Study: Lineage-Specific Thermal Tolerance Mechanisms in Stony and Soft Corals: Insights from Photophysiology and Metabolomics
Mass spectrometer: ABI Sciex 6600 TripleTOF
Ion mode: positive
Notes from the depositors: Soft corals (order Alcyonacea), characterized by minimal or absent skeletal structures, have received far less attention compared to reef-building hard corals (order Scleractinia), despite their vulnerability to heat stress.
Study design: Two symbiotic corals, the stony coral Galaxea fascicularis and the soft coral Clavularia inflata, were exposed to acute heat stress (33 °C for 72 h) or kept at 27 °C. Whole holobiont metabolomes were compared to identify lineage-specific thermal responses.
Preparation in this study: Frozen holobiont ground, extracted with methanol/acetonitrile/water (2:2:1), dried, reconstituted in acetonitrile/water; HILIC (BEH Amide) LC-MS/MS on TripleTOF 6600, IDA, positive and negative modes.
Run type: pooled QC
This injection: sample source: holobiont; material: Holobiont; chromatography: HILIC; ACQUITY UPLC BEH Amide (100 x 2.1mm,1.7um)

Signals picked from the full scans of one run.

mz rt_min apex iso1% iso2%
274.103 5.06 4.8e6 - -
361.160 5.06 3.9e6 - -
402.260 5.06 2.4e6 - -
190.108 5.06 2.2e6 - -
285.144 5.06 1.3e6 - -
285.076 5.06 1.2e6 - -
158.071 5.06 1.1e6 - -
159.124 5.06 1.0e6 - -
197.165 5.07 1.5e7 11 -
244.167 5.07 6.3e6 - -
98.071 5.07 5.4e6 - -
192.079 5.07 2.6e6 - -
472.254 5.07 2.4e6 - -
123.092 5.07 1.7e6 - -
101.035 5.07 1.5e6 - -
165.088 5.07 1.2e6 - -
131.129 5.07 1.1e6 - -
150.066 5.07 1.1e6 - -
176.082 5.07 1.1e6 - -
540.219 5.08 3.1e6 22 -
167.049 5.08 2.3e6 - -
273.145 5.08 1.8e6 - -
136.087 5.08 1.7e6 - -
99.067 5.08 1.5e6 - -
180.077 5.09 4.3e6 - -
220.129 5.09 3.0e6 - -
130.086 5.09 2.8e6 - -
398.374 5.09 1.9e6 - -
112.087 5.09 1.7e6 - -
96.044 5.09 1.7e6 - -
158.165 5.09 1.6e6 - -
146.165 5.09 1.5e6 - -
383.145 5.09 1.5e6 - -
137.082 5.09 1.4e6 - -
83.069 5.09 1.3e6 - -
146.091 5.10 2.1e6 - -
384.177 5.10 2.0e6 - -
114.066 5.10 1.5e6 - -
433.181 5.10 1.4e6 - -
244.129 5.10 1.3e6 - -
429.187 5.10 1.2e6 - -
397.161 5.10 1.2e6 - -
118.086 5.12 7.4e6 - -
90.055 5.12 2.9e6 - -
162.083 5.12 2.9e6 - -
214.144 5.12 2.2e6 - -
115.050 5.12 1.1e6 - -
204.105 5.13 7.9e6 - -
228.145 5.13 5.7e6 - -
162.067 5.13 3.6e6 - -
276.155 5.13 3.1e6 - -
203.103 5.13 2.3e6 - -
196.097 5.13 1.9e6 - -
187.098 5.13 1.7e6 - -
100.087 5.13 1.4e6 - -
162.088 5.13 1.3e6 - -
202.108 5.13 1.2e6 - -
150.102 5.13 1.2e6 - -
177.114 5.13 1.2e6 - -
99.055 5.14 5.7e6 - -
301.139 5.14 4.2e6 - -
665.267 5.14 3.8e6 - -
322.990 5.14 2.2e6 - -
297.991 5.14 1.5e6 - -
94.065 5.15 1.5e6 - -
245.149 5.16 4.8e6 - -
87.044 5.17 1.1e7 - -
104.071 5.17 9.7e6 - -
86.060 5.17 7.6e6 - -
156.113 5.17 5.3e6 - -
71.061 5.17 3.7e6 - -
193.020 5.17 3.1e6 - -
333.213 5.17 2.1e6 - -
180.978 5.17 1.7e6 - -
240.003 5.17 1.7e6 - -
172.087 5.17 1.4e6 - -
154.061 5.17 1.2e6 - -
129.066 5.18 1.7e6 - -
101.095 5.18 1.3e6 - -
165.113 5.18 1.3e6 - -
81.045 5.18 1.1e6 - -
88.087 5.19 3.1e6 - -
160.108 5.20 7.8e6 - -
220.129 5.20 2.5e6 - -
143.082 5.21 1.2e7 - -
160.104 5.21 7.0e6 - -
289.139 5.21 5.9e6 - -
97.076 5.21 4.4e6 - -
111.066 5.21 3.6e6 - -
206.113 5.21 2.8e6 - -
161.082 5.21 2.2e6 - -
123.092 5.21 1.3e6 - -
188.128 5.21 1.3e6 - -
196.133 5.23 3.4e6 - -
173.082 5.23 1.8e6 - -
102.055 5.23 1.7e6 - -
116.082 5.23 1.2e6 - -
404.993 5.23 1.1e6 - -
114.091 5.24 1.0e7 - -
126.077 5.24 7.7e6 - -
100.051 5.24 3.9e6 - -
116.071 5.24 3.5e6 - -
120.102 5.24 2.9e6 - -
163.073 5.24 2.6e6 - -
338.967 5.24 1.5e6 - -
73.076 5.24 1.4e6 - -
136.062 5.24 1.2e6 - -
82.065 5.25 1.2e7 - -
160.088 5.25 8.1e6 - -
165.058 5.25 5.8e6 11 -
144.066 5.25 5.0e6 - -
101.071 5.25 4.5e6 - -
190.108 5.25 3.0e6 - -
177.066 5.25 2.7e6 - -
285.144 5.25 1.5e6 - -
274.103 5.25 1.5e6 - -
201.123 5.25 1.5e6 - -
112.051 5.25 1.3e6 - -
144.033 5.25 1.1e6 - -
247.004 5.25 1.1e6 - -
160.090 5.26 7.3e6 - -
212.128 5.26 6.8e6 - -
84.081 5.26 5.8e6 - -
262.981 5.26 1.8e6 - -
203.103 5.26 1.7e6 - -
384.176 5.26 1.4e6 - -
160.111 5.26 1.2e6 - -
141.005 5.26 1.2e6 - -
178.107 5.27 4.7e6 - -
192.102 5.27 1.9e6 - -
285.192 5.27 1.8e6 - -
117.066 5.27 1.6e6 - -
256.154 5.28 2.1e6 - -
173.092 5.28 1.1e6 - -
177.088 5.28 1.1e6 - -
125.071 5.29 1.3e7 - -
225.123 5.29 6.6e6 - -
200.128 5.29 4.0e6 - -
189.123 5.29 3.6e6 - -
245.113 5.29 2.6e6 - -
165.077 5.29 1.4e6 - -
186.089 5.30 1.0e7 - -
102.091 5.30 8.3e6 - -
163.110 5.30 6.3e6 - -
154.074 5.30 2.8e6 - -
319.150 5.30 2.0e6 - -
149.063 5.30 1.9e6 - -
218.150 5.30 1.8e6 - -
141.102 5.30 1.4e6 - -
130.050 5.30 1.3e6 - -
140.082 5.30 1.1e6 - -
128.071 5.31 1.4e7 - -
216.098 5.31 8.0e6 11 -
224.059 5.31 4.4e6 - -
383.145 5.31 1.7e6 - -
139.098 5.31 1.1e6 - -
215.104 5.31 1.1e6 - -
101.079 5.32 9.3e6 8 -
98.096 5.32 6.3e6 - -
481.313 5.32 2.2e6 - -
184.095 5.32 2.0e6 - -
341.168 5.34 5.1e6 - -
409.014 5.34 2.3e6 - -
474.176 5.35 1.2e7 - -
351.084 5.35 6.4e6 - -
208.100 5.35 6.1e6 - -
480.183 5.35 5.3e6 - -
498.179 5.35 5.3e6 46 27
233.113 5.35 4.6e6 - -
198.053 5.35 4.3e6 - -
641.219 5.35 4.1e6 42 -
625.241 5.35 3.6e6 52 31
149.027 5.35 3.5e6 - -
80.050 5.35 3.2e6 - -
663.201 5.35 3.0e6 - -
647.225 5.35 2.7e6 62 -
502.164 5.35 2.7e6 - -
329.119 5.35 2.5e6 - -
183.149 5.35 2.4e6 - -
370.129 5.35 2.4e6 - -
218.139 5.35 2.1e6 - -
246.056 5.35 2.0e6 - -
148.097 5.35 1.8e6 - -
329.057 5.35 1.7e6 - -
98.097 5.36 1.1e7 12 -
168.063 5.36 1.1e7 8 -
329.102 5.36 7.8e6 15 -
190.045 5.36 7.8e6 - -
147.078 5.36 7.1e6 - -
303.155 5.36 6.5e6 18 -
244.049 5.36 4.6e6 - -
351.101 5.36 3.8e6 31 -
496.145 5.36 3.3e6 48 -
198.112 5.36 2.5e6 - -
438.128 5.36 2.4e6 - -
512.122 5.36 2.2e6 - -
518.141 5.36 2.0e6 - -
183.113 5.36 1.8e6 - -
514.156 5.36 1.8e6 - -
437.153 5.36 1.4e6 - -
